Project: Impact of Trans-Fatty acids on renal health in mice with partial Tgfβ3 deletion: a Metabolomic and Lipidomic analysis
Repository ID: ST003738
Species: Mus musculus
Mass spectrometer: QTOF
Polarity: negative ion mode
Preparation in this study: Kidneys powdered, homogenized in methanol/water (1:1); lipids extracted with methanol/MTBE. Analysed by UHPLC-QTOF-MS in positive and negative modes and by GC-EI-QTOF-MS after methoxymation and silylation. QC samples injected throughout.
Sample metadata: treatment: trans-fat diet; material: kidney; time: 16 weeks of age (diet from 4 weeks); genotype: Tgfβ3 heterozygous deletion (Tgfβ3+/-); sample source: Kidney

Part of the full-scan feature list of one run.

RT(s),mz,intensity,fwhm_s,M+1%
1943,408.844,1.3e3,31,-
1944,746.782,1.0e3,38,-
1945,393.894,2.2e3,128,-
1945,362.943,1.5e3,320,-
1945,795.719,9.5e2,21,-
1945,814.770,9.1e2,27,-
1945,602.849,8.8e2,35,-
1946,342.854,2.5e3,23,-
1946,744.780,9.3e2,36,69
1946,594.837,9.0e2,31,-
1948,600.853,1.5e3,31,-
1948,544.820,1.4e3,29,-
1948,530.867,1.3e3,108,-
1948,612.807,1.2e3,29,-
1948,680.794,1.1e3,33,-
1948,143.939,1.1e3,6,-
1948,546.817,1.0e3,31,-
1949,214.912,1.0e3,19,-
1949,614.803,1.0e3,21,-
1950,464.878,1.8e3,30,-
1950,88.945,1.1e3,31,-
1950,442.884,9.0e2,21,-
1950,410.841,8.8e2,33,-
1951,340.857,3.3e3,31,-
1951,968.004,3.1e3,1164,-
1951,542.822,1.6e3,29,-
1951,148.939,1.5e3,11,-
1951,478.829,1.4e3,30,-
1951,610.808,1.4e3,34,-
1951,326.878,1.4e3,24,-
1951,106.927,1.3e3,25,-
1951,730.808,1.1e3,32,-
1951,541.826,1.0e3,30,-
1951,748.781,9.0e2,33,-
1951,682.792,8.8e2,25,-
1952,194.924,3.3e3,50,-
1953,344.858,1.1e3,21,-
1953,475.838,9.8e2,23,-
1954,339.859,1.1e3,15,-
1955,471.836,1.4e3,16,-
1955,473.838,1.1e3,38,-
1955,510.981,1.0e3,42,-
1955,294.883,9.4e2,5,-
1956,257.920,2.4e3,256,-
1956,337.863,1.8e3,24,-
1956,676.793,1.2e3,39,-
1956,404.846,1.0e3,11,-
1957,472.834,2.1e3,18,-
1957,608.807,1.4e3,37,-
1957,173.963,1.1e3,29,-
1957,274.864,1.0e3,41,-
1957,56.964,9.0e2,20,-
1958,540.820,1.3e3,21,-
1958,526.851,1.2e3,39,-
1958,560.978,1.0e3,76,-
1958,278.908,9.2e2,18,-
1959,336.861,3.1e3,14,-
1959,349.904,1.7e3,15,-
1959,376.926,1.2e3,49,-
1959,470.837,1.0e3,9,-
1959,172.910,9.8e2,57,-
1960,188.945,2.2e3,30,-
1960,203.973,1.6e3,27,-
1960,108.022,1.2e3,7,-
1960,574.972,9.0e2,35,-
1961,137.025,1.9e3,10,-
1961,147.045,1.2e3,6,-
1961,241.051,1.2e3,7,-
1961,149.024,1.2e3,6,-
1961,178.911,1.1e3,46,-
1961,474.980,1.0e3,62,-
1961,610.975,9.3e2,53,-
1962,348.096,2.7e3,8,-
1962,135.045,1.9e3,7,-
1962,126.936,1.8e3,45,-
1962,212.048,1.5e3,7,-
1962,272.866,1.4e3,32,-
1962,254.986,1.3e3,51,-
1962,806.982,1.2e3,242,-
1962,175.910,1.1e3,38,-
1962,165.938,9.3e2,14,-
1963,160.977,2.8e3,8,-
1963,390.005,2.6e3,7,-
1963,388.874,2.1e3,19,-
1963,232.892,1.6e3,33,-
1963,334.866,1.6e3,18,-
1963,276.895,1.5e3,7,-
1963,253.918,1.3e3,11,-
1963,403.984,1.2e3,7,-
1963,387.878,1.2e3,13,-
1963,109.029,1.0e3,47,-
1963,158.938,9.5e2,29,-
1963,318.892,9.0e2,10,-
1963,662.087,8.8e2,6,-
1963,540.054,8.8e2,5,-
1964,333.077,3.1e3,8,-
1964,166.994,2.8e3,15,-
1964,278.912,2.3e3,9,-
1964,372.900,2.2e3,8,-
1964,290.934,1.8e3,9,-
1964,508.874,1.8e3,15,-
1964,440.886,1.8e3,17,-
1964,275.902,1.7e3,14,-
1964,605.160,1.6e3,11,-
1964,294.886,1.5e3,9,-
1964,166.924,1.5e3,10,-
1964,308.906,1.4e3,30,-
1964,524.849,1.4e3,21,-
1964,390.874,1.3e3,42,-
1964,379.977,1.3e3,5,-
1964,134.960,1.3e3,19,-
1964,256.893,1.2e3,9,-
1964,660.819,1.1e3,103,-
1964,576.863,1.1e3,11,-
1964,123.005,1.1e3,37,-
1964,592.835,1.1e3,88,-
1964,494.032,1.0e3,5,-
1965,227.071,2.4e3,8,-
1965,122.931,1.6e3,13,-
1965,128.933,1.3e3,25,-
1965,122.033,1.3e3,6,-
1965,514.013,1.3e3,7,-
1965,255.067,1.1e3,6,-
1965,198.064,1.0e3,5,-
1965,500.981,9.6e2,9,-
1965,404.982,9.1e2,8,-
1966,244.985,2.4e3,24,-
1966,217.861,2.1e3,17,-
1966,524.041,1.7e3,7,-
1966,938.934,1.5e3,12,-
1966,480.016,1.4e3,7,-
1966,297.153,1.2e3,20,-
1966,543.145,1.1e3,8,-
1966,213.916,1.0e3,9,-
1966,524.976,9.9e2,182,-
1967,307.856,2.9e3,17,-
1967,466.036,2.8e3,8,-
1967,206.973,2.5e3,12,-
1967,456.007,2.4e3,6,-
1967,838.940,1.8e3,13,-
1967,458.002,1.8e3,7,-
1967,165.979,1.6e3,13,-
1967,988.931,1.4e3,11,-
1967,469.986,1.4e3,5,-
1967,129.879,1.4e3,4,-
1967,592.964,1.3e3,94,-
1967,61.989,1.3e3,36,-
1967,263.869,1.3e3,10,-
1967,372.975,1.2e3,16,-
1967,804.972,1.1e3,40,-
1967,128.997,1.1e3,34,-
1967,1038.925,9.9e2,6,-
1967,152.900,9.7e2,13,-
1967,306.861,9.5e2,11,-
1967,375.843,9.0e2,8,-
1968,191.947,2.5e3,8,-
1968,135.910,2.0e3,8,-
1968,218.868,1.8e3,12,-
1968,173.871,1.8e3,16,-
1968,162.982,1.7e3,18,-
1968,688.951,1.7e3,13,-
1968,160.842,1.5e3,10,-
1968,1065.992,1.5e3,14,-
1968,840.953,1.4e3,13,-
1968,393.171,1.4e3,12,-
1968,740.959,1.3e3,15,-
1968,638.954,1.3e3,11,-
1968,163.927,1.2e3,23,-
1968,854.968,1.1e3,35,-
1968,488.829,1.1e3,7,-
1968,1040.940,1.1e3,14,-
1968,296.989,1.1e3,9,-
1968,149.006,1.0e3,27,-
1968,424.985,1.0e3,54,-
1968,312.172,9.3e2,8,-
1968,754.975,9.0e2,25,-
1968,309.860,8.8e2,14,-
1969,128.878,2.8e3,10,-
1969,328.984,2.8e3,26,-
1969,309.963,2.6e3,8,-
1969,420.841,2.1e3,12,-
1969,738.946,1.9e3,9,-
1969,373.954,1.8e3,6,-
1969,162.839,1.7e3,9,-
1969,262.860,1.7e3,13,-
1969,129.976,1.7e3,16,-
1969,888.937,1.7e3,12,-
1969,478.975,1.5e3,29,-
1969,129.868,1.4e3,6,-
1969,890.950,1.4e3,13,-
1969,264.965,1.4e3,9,-
1969,522.964,1.4e3,32,-
1969,174.878,1.4e3,18,-
1969,172.869,1.4e3,12,-
1969,170.871,1.3e3,25,-
1969,186.980,1.1e3,14,-
1969,128.974,1.1e3,7,-
1969,338.986,1.1e3,7,-
1969,336.874,1.0e3,7,-
1969,954.961,1.0e3,64,-
